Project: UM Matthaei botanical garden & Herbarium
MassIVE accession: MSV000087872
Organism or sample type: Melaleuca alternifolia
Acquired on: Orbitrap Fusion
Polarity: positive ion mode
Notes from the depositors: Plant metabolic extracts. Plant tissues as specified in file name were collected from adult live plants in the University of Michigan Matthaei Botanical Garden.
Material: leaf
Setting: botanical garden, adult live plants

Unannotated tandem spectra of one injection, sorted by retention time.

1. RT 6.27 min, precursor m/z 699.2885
{"mz": [139.0394,181.0864,193.0861,195.1018,205.0859,207.1018,235.1330,249.1488,333.9409],
 "ab": [41,306,143,657,41,63,55,1000,70]}

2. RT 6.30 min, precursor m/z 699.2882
{"mz": [181.0862,193.0861,195.1017,207.1025,235.1331,249.1487,333.9177,333.9577],
 "ab": [310,164,597,49,79,1000,67,66]}

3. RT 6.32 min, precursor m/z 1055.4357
{"mz": [181.0864,193.0860,195.1021,207.1015,249.1486,263.1646,321.1328,333.9599],
 "ab": [109,354,259,266,1000,275,56,86]}

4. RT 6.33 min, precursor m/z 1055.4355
{"mz": [181.0860,193.0864,195.1019,207.1013,235.1336,249.1488,263.1646,321.1340],
 "ab": [92,335,278,184,40,1000,225,73]}

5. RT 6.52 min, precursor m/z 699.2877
{"mz": [181.0861,193.0856,195.1019,235.1330,249.1481,333.9280,333.9680,375.1813,668.3281,670.3361],
 "ab": [429,157,678,1000,485,114,155,127,75,104]}

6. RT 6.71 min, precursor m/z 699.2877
{"mz": [181.0859,193.0866,195.1017,235.1330,249.1489,333.9704],
 "ab": [218,60,423,1000,51,42]}

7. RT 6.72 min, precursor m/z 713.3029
{"mz": [153.0549,181.0861,193.0861,195.1017,207.1021,209.1174,249.1486,263.1655,333.9958],
 "ab": [73,185,333,79,51,323,1000,68,63]}

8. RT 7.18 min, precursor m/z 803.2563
{"mz": [135.0805,173.0964,191.1069,287.0551,333.9596,333.9990],
 "ab": [106,120,292,1000,83,64]}

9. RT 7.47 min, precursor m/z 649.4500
{"mz": [59.0500,131.1069,177.0886,193.1199,207.0991,223.1305,253.1409,269.1721,283.1508,299.1834],
 "ab": [42,50,857,335,486,1000,596,68,51,78]}

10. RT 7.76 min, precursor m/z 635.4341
{"mz": [163.0728,177.0885,179.1042,193.1199,207.0991,209.1145,223.1304,239.1254,253.1409,325.1980],
 "ab": [200,1000,289,320,407,106,759,120,467,64]}

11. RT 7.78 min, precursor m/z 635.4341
{"mz": [163.0729,177.0886,179.1041,193.1199,207.0992,209.1149,223.1304,239.1253,253.1409,325.1994],
 "ab": [220,1000,273,281,394,88,759,185,385,60]}

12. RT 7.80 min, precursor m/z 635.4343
{"mz": [131.1072,163.0728,177.0885,179.1041,193.1198,207.0992,223.1304,239.1253,253.1409,285.1666],
 "ab": [55,144,1000,230,285,343,693,284,322,78]}

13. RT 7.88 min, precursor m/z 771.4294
{"mz": [177.0886,191.1063,325.1409,515.2769,545.2498,557.2530,559.2657,589.2773,591.2924,621.3033],
 "ab": [164,128,110,144,1000,264,154,188,274,310]}

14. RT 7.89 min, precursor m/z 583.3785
{"mz": [98.9847,135.0807,155.0468,191.1066,223.1330,465.2797,468.2383,496.1903,538.3163,583.3795],
 "ab": [206,105,62,24,236,37,19,24,77,1000]}

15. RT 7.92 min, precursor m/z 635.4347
{"mz": [131.1071,163.0729,177.0886,179.1042,193.1199,207.0993,209.1150,223.1305,239.1251,253.1410],
 "ab": [73,268,1000,318,337,463,119,972,207,448]}

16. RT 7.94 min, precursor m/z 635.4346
{"mz": [163.0728,177.0886,179.1042,193.1201,207.0992,209.1147,223.1305,239.1254,253.1409,255.1564],
 "ab": [223,1000,290,339,477,102,932,162,505,87]}

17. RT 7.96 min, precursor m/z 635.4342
{"mz": [163.0729,177.0886,179.1042,193.1200,207.0992,209.1147,223.1304,239.1254,253.1410,255.1568],
 "ab": [211,1000,305,354,452,104,856,157,473,74]}

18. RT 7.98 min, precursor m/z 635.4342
{"mz": [131.1069,163.0729,177.0885,179.1042,193.1199,207.0992,209.1150,223.1304,239.1252,253.1409],
 "ab": [63,224,1000,298,343,442,92,853,152,448]}

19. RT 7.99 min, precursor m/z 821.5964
{"mz": [59.0501,131.1070,177.0885,193.1199,207.0996,209.1513,223.1304,239.1615,267.1567,309.2033],
 "ab": [42,59,642,1000,52,109,590,177,42,56]}

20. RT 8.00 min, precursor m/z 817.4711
{"mz": [177.0885,191.1069,207.0992,235.1325,253.1407,283.1515,329.1938,559.2668,591.2914,645.3393],
 "ab": [651,703,1000,121,345,574,249,132,119,104]}

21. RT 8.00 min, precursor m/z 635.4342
{"mz": [131.1070,163.0728,177.0885,179.1041,193.1199,207.0991,209.1149,223.1304,239.1254,253.1409],
 "ab": [55,220,1000,290,323,444,103,816,163,361]}

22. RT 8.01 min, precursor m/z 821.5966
{"mz": [59.0500,131.1070,177.0886,193.1199,207.0994,209.1512,223.1305,239.1617,309.2038],
 "ab": [43,67,612,1000,53,113,634,177,48]}

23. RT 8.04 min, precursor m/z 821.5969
{"mz": [131.1069,177.0885,193.1199,207.0992,209.1512,223.1304,239.1615,309.2039],
 "ab": [64,588,1000,52,107,603,163,51]}

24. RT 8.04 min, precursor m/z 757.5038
{"mz": [184.0735,185.0770,639.4073,757.5041],
 "ab": [1000,137,47,761]}

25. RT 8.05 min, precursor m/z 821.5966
{"mz": [59.0500,131.1069,177.0885,193.1199,207.0992,209.1512,223.1304,239.1616,267.1564,309.2032],
 "ab": [46,71,662,1000,59,113,609,184,41,54]}

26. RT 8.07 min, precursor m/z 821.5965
{"mz": [59.0500,131.1069,177.0885,193.1199,207.0991,209.1512,223.1304,239.1615,309.2037],
 "ab": [43,54,596,1000,61,122,633,164,40]}

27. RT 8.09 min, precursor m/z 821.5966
{"mz": [59.0500,131.1070,177.0885,193.1199,207.0988,209.1511,223.1305,239.1617,309.2036],
 "ab": [46,62,628,1000,60,127,621,178,51]}

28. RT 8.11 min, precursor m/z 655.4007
{"mz": [509.3064,595.3794,655.3996],
 "ab": [951,189,1000]}

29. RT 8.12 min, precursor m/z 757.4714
{"mz": [184.0736,185.0770,757.4693],
 "ab": [1000,137,811]}

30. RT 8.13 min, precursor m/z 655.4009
{"mz": [253.1415,477.2817,509.3062,595.3795,655.3995],
 "ab": [21,28,184,491,1000]}

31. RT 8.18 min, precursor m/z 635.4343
{"mz": [131.1070,163.0727,177.0885,179.1042,193.1198,207.0991,209.1144,223.1304,239.1251,253.1409],
 "ab": [72,237,1000,346,338,404,110,791,209,360]}

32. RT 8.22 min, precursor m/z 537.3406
{"mz": [277.1431,281.2954,282.2796,299.3057,537.3350],
 "ab": [22,146,384,197,1000]}

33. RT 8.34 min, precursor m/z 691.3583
{"mz": [85.0320,140.9508,184.0737,193.1201,233.0921,385.7584,425.2307,481.2573,499.2646,691.3578],
 "ab": [43,39,93,50,39,51,41,161,40,1000]}

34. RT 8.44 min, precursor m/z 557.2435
{"mz": [341.1063,397.1706,453.1952,511.2336,511.2934,557.2428],
 "ab": [110,191,1000,799,108,179]}

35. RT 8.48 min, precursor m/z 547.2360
{"mz": [82.9193,226.9404,228.9798,333.9751,334.0128,455.1861,473.1978,491.2126,496.2159,547.2329],
 "ab": [43,69,47,91,50,236,1000,45,60,110]}

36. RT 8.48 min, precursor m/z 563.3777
{"mz": [177.0886,193.1197,207.0992,223.1305,253.1410,283.1516,299.1835,329.1936,369.2235,471.1598],
 "ab": [994,91,1000,536,743,271,67,258,48,81]}

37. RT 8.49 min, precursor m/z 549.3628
{"mz": [163.0730,177.0885,179.1036,193.1196,207.0990,223.1302,239.1245,253.1406,269.1358,333.9763],
 "ab": [318,977,130,136,1000,456,178,831,146,166]}

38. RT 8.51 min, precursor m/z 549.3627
{"mz": [163.0731,177.0887,179.1045,193.1200,207.0992,223.1301,239.1250,253.1409,269.1353,315.1782],
 "ab": [365,1000,101,119,951,493,245,928,138,137]}

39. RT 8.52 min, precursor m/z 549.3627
{"mz": [131.1071,163.0729,177.0885,179.1042,207.0990,223.1304,239.1251,253.1410,269.1358,315.1783],
 "ab": [75,309,1000,128,973,381,215,755,169,149]}

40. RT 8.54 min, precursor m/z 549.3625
{"mz": [163.0731,177.0886,179.1039,207.0993,209.1147,223.1300,239.1266,253.1410,269.1370,315.1756],
 "ab": [312,1000,112,949,117,558,238,890,138,120]}

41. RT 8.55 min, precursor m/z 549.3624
{"mz": [163.0729,177.0885,207.0992,223.1311,239.1252,253.1408,283.1529,315.1765,333.9417,333.9844],
 "ab": [331,1000,944,365,171,737,123,179,135,169]}

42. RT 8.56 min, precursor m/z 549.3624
{"mz": [163.0733,177.0886,193.1196,207.0992,223.1302,239.1254,253.1413,269.1354,315.1786,333.9637],
 "ab": [373,971,147,1000,560,240,789,235,170,252]}

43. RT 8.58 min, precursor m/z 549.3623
{"mz": [163.0733,177.0885,193.1194,207.0993,223.1306,239.1256,253.1408,269.1357,315.1780,333.9526],
 "ab": [351,995,146,1000,467,193,846,175,143,230]}

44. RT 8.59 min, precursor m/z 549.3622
{"mz": [163.0736,177.0886,207.0991,209.1142,223.1310,239.1251,253.1408,269.1356,315.1776,333.9779],
 "ab": [335,1000,970,89,411,251,795,135,138,281]}

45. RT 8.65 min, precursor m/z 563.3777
{"mz": [59.0502,177.0885,193.1203,207.0992,223.1304,253.1409,283.1509,329.1921,333.9590,369.2244],
 "ab": [44,872,113,1000,463,665,205,181,89,58]}
